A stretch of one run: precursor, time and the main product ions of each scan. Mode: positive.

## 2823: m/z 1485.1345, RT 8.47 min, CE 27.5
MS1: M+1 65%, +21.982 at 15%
125.0008:23 146.9823:29 184.0739:999

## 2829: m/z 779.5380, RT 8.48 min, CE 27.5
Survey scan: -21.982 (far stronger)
86.0226:33 86.0968:154 91.9498:103 146.9823:287 184.0739:999 185.0779:177 186.0792:155 189.1906:41 411.8794:50 596.4789:188 726.4504:43

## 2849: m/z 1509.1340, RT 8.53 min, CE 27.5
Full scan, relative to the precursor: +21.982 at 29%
125.0001:36 184.0739:999

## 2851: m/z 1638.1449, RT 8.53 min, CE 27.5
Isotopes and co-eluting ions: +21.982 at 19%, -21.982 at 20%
125.0003:31 184.0740:999 185.0774:44

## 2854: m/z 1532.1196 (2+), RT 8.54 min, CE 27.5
278.5582:21 373.9269:24 375.0865:26 464.2754:28 498.2412:27 542.4926:765 543.4949:390 623.5117:46 624.5155:30 645.4875:547 646.4922:384 666.4864:999 667.4886:576 725.5586:551 725.6776:40 726.5643:352 728.5245:50 769.4771:294 770.4849:256 828.5542:389 829.5554:276 1018.9218:32 1470.2189:33 2258.9993:36

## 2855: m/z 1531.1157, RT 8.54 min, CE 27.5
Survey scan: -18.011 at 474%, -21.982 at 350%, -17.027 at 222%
109.6400:21 111.9633:21 125.0005:21 126.5368:20 130.5048:20 146.9820:238 166.0100:21 184.0741:244 198.0895:65 209.3739:23 215.0119:23 236.9179:22 279.4303:21 394.5869:23 523.4670:22 542.4925:999 542.5781:29 623.5018:67 645.4871:600 666.4841:764 669.4480:24 725.5600:230 769.4799:221 773.0972:26 828.5580:109 897.3137:25

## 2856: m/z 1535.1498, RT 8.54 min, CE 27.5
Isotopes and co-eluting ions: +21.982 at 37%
125.0002:29 146.9822:160 184.0739:999 198.0894:30 523.4724:28 545.4553:54 546.4612:33 645.4885:107 646.4907:90 669.4492:39 670.4528:22 728.5212:33 729.5227:23 769.4810:40 770.4798:36 829.5539:27

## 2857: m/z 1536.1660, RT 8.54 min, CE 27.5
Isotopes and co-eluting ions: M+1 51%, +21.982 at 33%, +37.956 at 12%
125.0003:33 146.9823:105 184.0739:999 185.0775:47 198.0891:23 545.4542:21 546.4593:23 645.4903:36 646.4902:50 647.4935:32 770.4813:22

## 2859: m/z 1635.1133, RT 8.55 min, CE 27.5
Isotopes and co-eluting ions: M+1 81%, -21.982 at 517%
142.7072:21 146.9822:254 150.0044:20 184.0741:263 198.0898:46 203.4029:29 207.2813:28 228.5698:24 342.0396:27 352.2987:30 400.1290:35 513.2385:45 623.5049:128 624.5104:55 645.4879:999 646.4908:608 769.4819:374 770.4817:190 828.5512:202 829.5582:120 1435.8088:47

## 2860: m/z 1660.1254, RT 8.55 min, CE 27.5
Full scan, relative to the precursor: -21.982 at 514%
118.2244:26 127.3507:35 133.1348:36 133.5073:30 134.9799:27 146.9824:300 179.2423:48 179.2594:35 184.0735:68 194.2461:42 209.5508:47 291.7960:54 341.7758:42 350.3476:53 555.9183:53 623.5034:88 645.4865:999 649.5227:72 671.5032:819 769.4804:296 795.4951:225 828.5596:167 854.5688:167 1201.9106:64 1560.3538:66

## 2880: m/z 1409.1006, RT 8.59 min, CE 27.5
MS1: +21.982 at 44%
125.0002:27 184.0740:999

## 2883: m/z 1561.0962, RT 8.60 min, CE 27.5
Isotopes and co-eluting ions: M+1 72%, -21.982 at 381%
146.9823:999 184.0740:407 198.0902:121 513.2429:51 523.4744:107 524.4855:58 542.4935:57 545.4605:176 546.4708:62 549.4947:130 550.4937:107 571.4708:445 572.4725:209 577.5643:71 623.5031:82 645.4890:733 646.4913:519 669.4517:136 670.4587:134 671.5007:433 672.5118:314 695.4637:225 696.4709:154 702.5585:70 728.5281:165 729.5225:95 754.5416:151 755.5499:160 769.4821:228 770.4885:224 795.5007:161 796.5110:124 828.5576:138 829.5559:105 980.9028:53 1521.8585:56

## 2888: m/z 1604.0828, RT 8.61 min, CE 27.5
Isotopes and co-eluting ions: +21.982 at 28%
118.9580:34 146.9817:59 179.4878:31 184.0741:999 240.7553:41 292.7462:47 319.0783:49 384.4582:53 698.9995:55 831.2830:52 862.7401:60 1080.6707:61 1397.5620:80

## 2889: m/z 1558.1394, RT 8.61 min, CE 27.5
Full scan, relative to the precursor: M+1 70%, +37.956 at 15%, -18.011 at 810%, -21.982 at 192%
108.7805:45 109.0817:53 110.4976:50 132.6066:54 138.9956:56 146.6508:54 146.9818:292 182.9350:68 184.0739:999 190.0860:69 309.2331:78 460.0736:99 474.1119:89 507.3053:94 542.4940:280 543.4999:240 571.4686:157 572.4807:108 577.5641:433 666.4861:311 671.5033:229 672.5107:153 701.5610:361 760.6341:120 1030.7184:104 1128.3975:125

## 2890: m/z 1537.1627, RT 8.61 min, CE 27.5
125.0002:32 146.9823:161 184.0740:999 185.0774:53 198.0898:39 545.4572:24 549.4866:21 571.4690:47 577.5620:21 621.4857:33 622.4889:25 646.4855:23 695.4647:28 754.5318:38 755.5387:24

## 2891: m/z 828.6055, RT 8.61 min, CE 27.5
67.0546:21 81.0702:33 86.0967:411 91.9475:22 91.9537:56 95.0860:35 119.0862:21 146.9823:723 184.0740:382 185.0771:22 513.2390:37 577.5616:22 623.5052:171 645.4880:999 701.5532:27 769.4778:132

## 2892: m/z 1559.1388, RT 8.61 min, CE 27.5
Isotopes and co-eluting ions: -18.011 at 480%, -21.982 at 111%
146.9825:483 184.0738:999 185.0784:148 243.4952:164 266.1165:143 308.7912:182 459.3655:181 542.4969:443 543.5012:241 577.5605:878 578.5724:357 586.6785:181 637.1042:233 645.4897:222 666.4935:283 671.5041:303 701.5643:365 702.5657:274 760.6297:218 769.4805:202 1145.1980:259

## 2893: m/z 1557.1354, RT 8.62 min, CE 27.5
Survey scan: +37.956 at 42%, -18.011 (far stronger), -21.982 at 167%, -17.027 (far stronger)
140.1534:42 146.9819:200 158.1478:51 178.7766:49 184.0741:999 185.0776:87 202.3212:55 212.0420:53 240.0340:60 261.3461:57 284.8919:65 330.8042:60 436.8825:79 542.4931:242 548.1068:85 571.4736:80 641.5149:84 666.4897:225 671.0624:90 671.5039:198 695.4731:134 801.5044:78 1252.4193:99

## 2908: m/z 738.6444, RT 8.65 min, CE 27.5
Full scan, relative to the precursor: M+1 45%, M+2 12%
86.0967:34 184.0741:999

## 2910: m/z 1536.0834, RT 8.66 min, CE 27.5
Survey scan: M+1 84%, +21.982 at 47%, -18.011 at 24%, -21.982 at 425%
123.6373:30 125.0003:55 144.5033:30 146.9823:355 159.2522:32 184.0740:999 185.0780:38 198.0885:48 549.4876:89 571.4710:183 621.4772:150 646.4857:53 647.5004:40 695.4659:153 745.4794:69 754.5410:148 804.5427:41 1246.6917:43

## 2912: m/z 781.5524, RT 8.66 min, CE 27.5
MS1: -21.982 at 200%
86.0967:58 91.9482:22 91.9541:40 146.9825:50 184.0740:999 185.0777:88

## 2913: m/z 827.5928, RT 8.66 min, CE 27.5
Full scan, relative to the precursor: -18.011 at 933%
86.0969:44 89.0599:25 91.9486:26 91.9544:26 184.0740:999 185.0773:111 309.2799:36

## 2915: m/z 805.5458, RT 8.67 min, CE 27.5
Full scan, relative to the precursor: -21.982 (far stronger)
86.0967:107 91.9527:70 146.9823:140 184.0740:999 185.0771:44 186.0774:25 255.8760:21 309.2803:25 519.4033:22 622.4914:82

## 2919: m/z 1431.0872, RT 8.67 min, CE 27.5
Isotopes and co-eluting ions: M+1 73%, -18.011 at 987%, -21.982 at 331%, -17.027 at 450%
114.9754:768 137.9801:663 191.0959:719 257.9262:802 264.0155:644 401.4604:860 422.9842:763 472.0886:750 475.1884:708 542.4897:761 663.6052:751 666.4832:999 969.1334:919 981.3101:810

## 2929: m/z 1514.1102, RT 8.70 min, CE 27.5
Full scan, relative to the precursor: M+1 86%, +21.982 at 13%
125.0002:29 184.0740:999

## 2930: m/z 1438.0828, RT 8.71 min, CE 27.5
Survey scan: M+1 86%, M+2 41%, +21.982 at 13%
125.0003:27 184.0740:999 706.5420:27 732.5562:25

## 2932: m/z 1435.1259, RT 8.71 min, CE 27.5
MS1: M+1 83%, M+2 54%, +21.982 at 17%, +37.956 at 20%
125.0003:32 146.9822:52 184.0740:999 571.4705:30 754.5345:27

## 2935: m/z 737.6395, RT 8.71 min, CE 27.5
86.0967:40 184.0740:999 185.0773:65 186.0786:78 187.0824:22

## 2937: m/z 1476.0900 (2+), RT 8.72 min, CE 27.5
205.8903:68 254.9562:75 266.5019:70 452.0559:79 476.3165:114 533.7484:89 546.8203:98 549.4909:314 550.4843:77 571.4725:728 572.4774:269 695.4662:539 696.4721:206 697.4785:108 732.5609:549 733.5600:221 754.5378:999 755.5469:531 756.5514:131 948.8656:92 1323.9358:94

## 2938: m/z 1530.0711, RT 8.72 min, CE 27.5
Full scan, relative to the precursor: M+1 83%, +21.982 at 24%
146.9821:21 184.0739:999 429.0959:23 571.3516:21 691.0939:22 732.5555:24 816.6797:25 934.6182:22 976.4550:30 1043.6123:24 1145.0459:24

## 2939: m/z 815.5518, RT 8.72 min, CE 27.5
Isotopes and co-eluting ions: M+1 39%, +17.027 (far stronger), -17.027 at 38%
61.9296:93 89.0602:144 91.9520:999 120.0725:107 163.8688:140 163.8829:117 184.0747:271 593.9140:134 734.7678:167 778.8450:168

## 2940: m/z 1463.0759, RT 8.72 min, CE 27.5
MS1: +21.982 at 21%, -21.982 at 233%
124.9997:47 146.9825:49 184.0740:999 185.0776:40 198.0893:22 571.4696:28 572.4772:20 732.5540:30

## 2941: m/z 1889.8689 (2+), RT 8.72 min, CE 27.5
301.8477:59 302.1502:65 302.1849:57 421.0392:76 507.6576:105 545.4532:106 549.4927:141 571.4749:539 572.4749:82 621.4869:367 622.4951:106 669.4528:104 695.4676:475 696.4707:110 728.5210:122 745.4825:147 746.4833:93 754.5403:999 755.5433:374 804.5485:337 875.9468:80

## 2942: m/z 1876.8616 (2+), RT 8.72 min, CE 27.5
343.4265:55 419.4654:53 549.4910:157 571.4701:491 572.4737:124 621.4894:301 692.2780:71 692.5024:83 695.4632:534 696.4758:87 728.5240:67 745.4811:188 754.5390:999 755.5449:177 764.6056:69 804.5532:379 814.9238:65 901.2714:89 933.4426:74 1836.2690:81 2601.3396:84

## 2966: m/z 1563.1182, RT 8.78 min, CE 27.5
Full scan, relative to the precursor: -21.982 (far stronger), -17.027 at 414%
125.0002:26 146.9824:59 184.0740:999 198.0891:26 621.4874:84 622.4915:54 745.4800:35 746.4929:21 782.5676:48 804.5580:21

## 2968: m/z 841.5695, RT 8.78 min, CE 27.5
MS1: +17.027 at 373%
91.9498:999 91.9560:302 184.0747:157 271.9453:142 681.1873:142

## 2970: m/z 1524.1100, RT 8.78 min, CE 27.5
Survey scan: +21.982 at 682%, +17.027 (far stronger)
125.0004:31 184.0739:999 185.0771:33

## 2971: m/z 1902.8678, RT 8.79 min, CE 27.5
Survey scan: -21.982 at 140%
146.9816:468 184.0736:830 185.4271:108 197.8528:121 198.0900:209 230.0863:139 278.3354:116 394.4614:135 571.4715:421 576.2269:180 621.4868:999 622.4963:274 677.2416:185 695.4635:389 745.4828:595 754.5388:499 804.5551:406

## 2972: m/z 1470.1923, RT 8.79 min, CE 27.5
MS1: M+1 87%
125.0003:40 177.0181:36 184.0738:999 277.9532:40 390.1837:41 591.9692:52 611.4991:40 774.2346:47 1193.6725:46

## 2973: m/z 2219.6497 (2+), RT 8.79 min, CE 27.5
732.5523:935 755.5458:999 2480.8403:939

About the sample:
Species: Mus musculus
Acquired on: Thermo Q Exactive Orbitrap
Run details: treatment: vehicle; medium: linoleic acid-enriched diet; material: blood plasma; sample source: Plasma; diet: LA; chromatography: Reversed phase; Thermo Acclaim C30 (150 x 2.1mm,3um)
Project: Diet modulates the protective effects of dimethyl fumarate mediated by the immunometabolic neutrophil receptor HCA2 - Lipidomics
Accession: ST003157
